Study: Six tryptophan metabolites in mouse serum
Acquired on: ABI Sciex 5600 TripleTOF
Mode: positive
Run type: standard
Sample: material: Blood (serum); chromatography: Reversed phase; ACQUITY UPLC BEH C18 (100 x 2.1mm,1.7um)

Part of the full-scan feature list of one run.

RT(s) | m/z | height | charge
1010 | 342.1815 | 5.6e2 | -
1010 | 836.0471 | 4.8e2 | -
1013 | 341.3046 | 9.9e2 | -
1013 | 898.1791 | 7.8e2 | -
1013 | 570.4571 | 6.8e2 | -
1013 | 798.6393 | 5.9e2 | -
1013 | 844.5340 | 5.4e2 | -
1013 | 184.9851 | 5.0e2 | -
1013 | 433.7647 | 5.0e2 | -
1013 | 378.3530 | 4.4e2 | -
1015 | 878.5000 | 1.0e3 | -
1018 | 877.5715 | 9.3e2 | -
1018 | 60.0435 | 7.5e2 | -
1018 | 892.8789 | 7.3e2 | -
1021 | 377.3229 | 9.6e2 | -
1026 | 821.8939 | 7.9e2 | -
1026 | 814.0833 | 7.4e2 | -
1026 | 338.3439 | 6.0e2 | -
1028 | 340.1796 | 9.1e2 | -
1028 | 380.2089 | 8.6e2 | -
1028 | 423.7540 | 7.7e2 | -
1028 | 903.5215 | 3.1e2 | -
1028 | 123.0807 | 2.8e2 | -
1031 | 807.5737 | 1.0e3 | -
1031 | 781.5815 | 8.7e2 | -
1033 | 436.7763 | 7.5e2 | -
1036 | 790.0394 | 1.0e3 | -
1036 | 891.5284 | 9.7e2 | -
1036 | 852.0162 | 8.9e2 | -
1036 | 338.1670 | 5.9e2 | -
1039 | 843.5201 | 6.9e2 | -
1041 | 840.0607 | 1.0e3 | -
1041 | 195.1017 | 8.4e2 | -
1041 | 771.5654 | 6.5e2 | 2
1041 | 99.9681 | 4.3e2 | -
1044 | 804.6011 | 9.8e2 | -
1044 | 471.7213 | 9.2e2 | -
1044 | 827.5995 | 5.5e2 | -
1046 | 744.5868 | 9.9e2 | -
1046 | 816.8262 | 5.5e2 | -
1046 | 213.1093 | 5.4e2 | -
1046 | 115.9632 | 4.4e2 | -
1046 | 409.7496 | 3.1e2 | -
1049 | 391.2843 | 9.5e2 | -
1049 | 413.7752 | 9.0e2 | -
1049 | 128.9567 | 3.8e2 | -
1052 | 772.5776 | 1.0e3 | -
1052 | 437.2726 | 4.6e2 | -
1052 | 250.1780 | 3.5e2 | -
1054 | 434.2968 | 9.8e2 | -
1054 | 353.1584 | 6.2e2 | -
1054 | 504.3465 | 4.9e2 | -
1054 | 384.2524 | 3.8e2 | -
1054 | 162.0749 | 3.2e2 | -
1057 | 876.6009 | 9.8e2 | -
1057 | 338.1686 | 8.5e2 | -
1057 | 393.3297 | 3.5e2 | -
1059 | 85.9399 | 6.1e2 | -
1059 | 749.5882 | 6.0e2 | -
1059 | 69.9934 | 5.6e2 | -
1059 | 186.2217 | 3.0e2 | -
1062 | 851.5093 | 1.0e3 | -
1062 | 836.5409 | 9.4e2 | -
1062 | 437.2811 | 8.1e2 | -
1062 | 822.0834 | 8.0e2 | -
1062 | 735.5715 | 7.4e2 | -
1062 | 807.5686 | 7.4e2 | -
1062 | 195.0992 | 6.9e2 | -
1062 | 441.2078 | 5.8e2 | -
1062 | 388.9469 | 2.6e2 | -
1065 | 821.8893 | 7.5e2 | -
1065 | 118.0845 | 6.5e2 | -
1065 | 184.9827 | 3.9e2 | -
1065 | 387.5773 | 2.8e2 | -
1067 | 759.1648 | 1.0e3 | -
1067 | 849.6252 | 1.0e3 | -
1067 | 800.5591 | 9.8e2 | -
1067 | 136.1114 | 3.0e2 | -
1070 | 828.5688 | 8.7e2 | -
1070 | 457.3475 | 4.0e2 | -
1070 | 56.0116 | 3.6e2 | -
1072 | 844.5303 | 9.4e2 | -
1072 | 128.1063 | 3.4e2 | -
1075 | 228.1947 | 9.1e2 | -
1075 | 243.8821 | 6.7e2 | -
1075 | 604.5296 | 5.5e2 | -
1075 | 53.0138 | 4.3e2 | -
1075 | 97.9984 | 3.2e2 | -
1077 | 420.2663 | 8.8e2 | -
1077 | 217.1037 | 6.3e2 | -
1080 | 816.5708 | 8.9e2 | -
1080 | 213.1118 | 3.9e2 | -
1080 | 128.9609 | 3.7e2 | -
1083 | 309.1314 | 9.5e2 | -
1083 | 508.3679 | 9.3e2 | -
1083 | 718.5330 | 8.1e2 | -
1083 | 826.6112 | 5.3e2 | -
1085 | 773.5845 | 5.8e2 | -
1085 | 387.5705 | 4.1e2 | -
1085 | 99.9685 | 3.7e2 | -
